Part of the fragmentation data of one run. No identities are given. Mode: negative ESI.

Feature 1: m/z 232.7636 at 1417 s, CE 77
58.0704:19 78.9589:115 92.0647:27 92.0696:32 132.8677:689 134.8652:999

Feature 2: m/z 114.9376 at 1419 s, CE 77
56.9572:11 71.0135:15 92.0646:14 96.9272:138 114.9377:999

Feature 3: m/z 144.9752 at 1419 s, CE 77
56.9955:79 60.9929:50 83.0500:50 92.0661:36 99.9255:96 101.0605:999 102.0641:54

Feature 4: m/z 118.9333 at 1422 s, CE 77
53.0349:32 78.9589:549 89.0192:42 92.0674:62 100.9230:134 116.8925:40 118.9334:999

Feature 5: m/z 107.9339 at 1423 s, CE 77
65.0143:78 71.0606:68 71.9495:72 96.9230:93 107.9340:999

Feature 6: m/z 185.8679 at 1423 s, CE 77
52.7358:59 92.0660:109 105.9357:999 107.5391:72 122.8220:80 145.0978:326

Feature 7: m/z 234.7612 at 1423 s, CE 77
65.9399:27 75.0161:27 78.0325:28 78.9588:72 92.0673:74 132.8676:140 134.8652:999 136.8625:444 220.1467:61

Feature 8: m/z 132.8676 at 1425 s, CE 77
63.0944:6 78.9590:8 92.0666:8 102.9940:6 115.0034:8 132.8676:999

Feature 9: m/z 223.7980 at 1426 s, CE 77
54.9959:16 78.9592:34 81.0342:43 83.0501:109 92.0660:36 116.9342:30 118.9327:18 123.9018:999 124.9055:21 125.8996:905 132.8667:18 134.8649:27 156.9426:27 223.7972:78

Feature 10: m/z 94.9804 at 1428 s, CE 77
58.9717:100 59.9671:35 75.9620:56 76.9699:999 77.9694:52 94.9804:470

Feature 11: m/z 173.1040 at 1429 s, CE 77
76.9699:160 78.9591:26 83.0610:20 94.9807:20 131.0823:999 132.0856:48 154.9470:135 154.9595:368

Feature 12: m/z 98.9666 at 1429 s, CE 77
60.9929:532 78.9590:564 80.9629:999

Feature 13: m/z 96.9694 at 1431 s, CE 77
60.9930:14 62.9639:11 77.9695:17 78.9589:999 79.9572:13 96.9694:62

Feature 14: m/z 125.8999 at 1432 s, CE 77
72.7350:23 76.6107:22 78.9720:23 89.4082:24 99.1631:30 125.8995:999

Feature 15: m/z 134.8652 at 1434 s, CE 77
90.9332:8 90.9710:8 94.9929:19 134.8651:999

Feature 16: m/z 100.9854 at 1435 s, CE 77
56.9956:999 60.9929:802 70.0161:58 80.0117:105 92.0661:69

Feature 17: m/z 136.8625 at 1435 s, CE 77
78.9589:397 91.8957:17 93.8710:19 101.0432:16 136.8626:999

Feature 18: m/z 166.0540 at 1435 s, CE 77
64.9183:11 79.9572:999 80.9650:26 166.0540:241

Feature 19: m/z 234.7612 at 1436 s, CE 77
78.9588:81 119.8759:30 132.8677:146 134.8652:999 136.8625:443 220.1463:55

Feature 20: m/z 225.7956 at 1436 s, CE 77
55.9588:17 78.9587:34 81.0347:46 83.0501:106 92.0640:25 92.0691:58 123.9020:224 125.8996:999 127.8970:246 183.8770:26 225.7946:57

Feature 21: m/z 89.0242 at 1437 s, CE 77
56.7559:14 66.8612:14 70.3221:15 71.0136:36 89.0242:999

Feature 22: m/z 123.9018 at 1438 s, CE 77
66.9674:15 87.9252:26 92.0665:18 123.9018:999

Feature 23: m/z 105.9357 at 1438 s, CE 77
61.0099:42 92.0658:44 95.0010:38 105.9357:999

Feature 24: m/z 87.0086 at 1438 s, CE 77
54.4055:440 64.3889:509 64.4346:490 67.3343:561 75.1678:453 79.2495:427 87.0084:999

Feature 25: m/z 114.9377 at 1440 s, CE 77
53.9409:11 71.0136:32 96.9272:142 114.9376:999

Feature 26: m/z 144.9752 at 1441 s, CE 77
56.9344:21 56.9955:100 60.9928:51 64.9940:23 81.1174:21 99.9257:75 101.0605:999 102.0636:43 120.9522:24 125.9732:24 134.0540:25

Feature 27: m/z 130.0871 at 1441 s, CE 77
57.7389:108 80.5529:107 84.5960:109 87.0452:207 99.2261:117 130.0868:999

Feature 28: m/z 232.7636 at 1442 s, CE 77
78.9589:124 86.0610:29 92.0654:40 132.8676:807 134.8652:999 172.0117:27 232.7631:27

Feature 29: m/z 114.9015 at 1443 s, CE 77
59.9852:18 96.9269:200 114.9015:999

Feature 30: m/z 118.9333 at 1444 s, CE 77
75.0029:44 78.9589:547 100.9225:90 118.9333:999

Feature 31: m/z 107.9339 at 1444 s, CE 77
65.0144:108 67.0298:205 74.9650:99 82.9518:92 107.9340:999

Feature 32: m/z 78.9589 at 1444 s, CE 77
52.0477:15 53.6306:16 60.9930:21 62.9639:53 73.0107:18 78.9589:999

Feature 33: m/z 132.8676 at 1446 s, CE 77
66.0656:6 92.0692:7 132.8676:999

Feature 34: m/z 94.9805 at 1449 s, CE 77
58.9717:108 59.9670:34 75.9620:59 76.9699:999 77.9695:55 94.9804:469

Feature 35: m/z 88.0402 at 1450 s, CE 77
71.0137:999 88.0402:757

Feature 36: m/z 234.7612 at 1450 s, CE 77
78.9589:91 79.0197:22 92.0647:26 92.0695:30 132.8675:160 134.8651:999 136.8625:520 157.8028:23 215.0546:26 220.1462:55

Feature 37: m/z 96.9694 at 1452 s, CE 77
60.9929:12 62.9639:11 77.9695:19 78.9589:999 79.9572:15 96.9694:61

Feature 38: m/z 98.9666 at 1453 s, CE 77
55.0428:170 60.9929:495 78.9591:335 80.9632:999

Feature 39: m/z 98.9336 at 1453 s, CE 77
54.9330:71 60.9928:239 78.9589:247 79.9630:113 80.9234:137 80.9631:412 98.9335:999

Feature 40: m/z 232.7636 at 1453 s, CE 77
78.9588:62 92.0649:29 92.0697:35 132.8676:788 134.8651:999 137.0152:18 232.7627:26

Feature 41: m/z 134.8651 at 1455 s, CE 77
66.0503:6 90.9331:9 90.9712:12 94.9927:20 134.8651:999

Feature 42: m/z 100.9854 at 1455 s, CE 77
50.3711:70 56.9955:999 60.9929:786 65.6000:63 80.0115:89 84.6762:70 95.7243:65

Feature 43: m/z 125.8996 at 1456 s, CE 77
64.0879:23 92.0653:38 92.0704:27 114.0412:26 125.8996:999

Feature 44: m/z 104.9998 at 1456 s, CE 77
53.2577:684 57.2812:984 61.0102:999 89.3048:764

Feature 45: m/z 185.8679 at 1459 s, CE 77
78.9593:105 84.9390:81 92.0656:75 105.9357:999 109.9227:69

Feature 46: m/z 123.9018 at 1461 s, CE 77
53.7823:22 79.8864:21 87.9251:45 123.9018:999

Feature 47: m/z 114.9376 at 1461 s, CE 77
92.0653:17 96.9271:117 114.9376:999

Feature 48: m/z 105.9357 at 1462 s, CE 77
53.2706:33 61.0099:43 63.9624:44 74.8093:44 105.9357:999

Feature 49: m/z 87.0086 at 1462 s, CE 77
53.8494:920 56.6058:999

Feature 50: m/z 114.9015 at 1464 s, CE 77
71.0133:22 92.0679:36 96.9272:207 114.9015:999

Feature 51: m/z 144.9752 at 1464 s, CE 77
56.9955:94 60.9929:47 83.0507:26 87.0087:27 99.9257:75 101.0605:999 102.0639:59 126.1313:28

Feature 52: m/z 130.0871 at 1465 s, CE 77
51.0158:121 51.6951:118 57.4914:128 65.0357:132 88.6813:141 102.8120:150 130.0871:999

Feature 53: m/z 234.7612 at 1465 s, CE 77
75.0664:32 78.9590:83 92.0679:73 132.8673:172 134.8652:999 136.8627:504 215.2167:30 220.1459:64

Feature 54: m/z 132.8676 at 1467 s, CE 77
50.9010:6 132.8676:999

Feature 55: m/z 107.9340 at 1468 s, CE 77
60.9452:108 61.0405:114 73.0598:119 92.0673:156 107.9340:999

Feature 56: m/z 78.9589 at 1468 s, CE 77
54.8150:13 60.3323:17 60.9928:20 62.9639:37 63.6425:14 64.5578:16 65.2574:16 72.2496:15 78.9589:999

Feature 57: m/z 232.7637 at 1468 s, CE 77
66.0478:24 78.9588:66 85.8865:26 92.0662:51 112.8829:29 126.0458:28 132.8677:640 134.8651:999 168.8969:28

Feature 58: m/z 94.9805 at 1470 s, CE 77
58.9717:116 59.9671:36 75.9620:59 76.9699:999 77.9695:57 94.9804:477

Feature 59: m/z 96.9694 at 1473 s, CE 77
60.9930:12 62.9639:11 77.9695:17 78.9589:999 79.9573:13 96.9694:62

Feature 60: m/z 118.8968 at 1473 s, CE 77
78.9589:999 100.9229:403 118.8967:782

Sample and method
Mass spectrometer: Thermo Q Exactive Orbitrap
This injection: method: MS/MS negative mode; run type: pooled QC; material: Cultured cells; chromatography: HILIC; SeQuant ZIC-pHILIC (150 x 4.2 mm, 5 um)
Project: Chemoresistant Cancer Cell Lines are Characterized by Migratory, Amino Acid Metabolism, Protein Catabolism and IFN1 Signalling Perturbations
Repository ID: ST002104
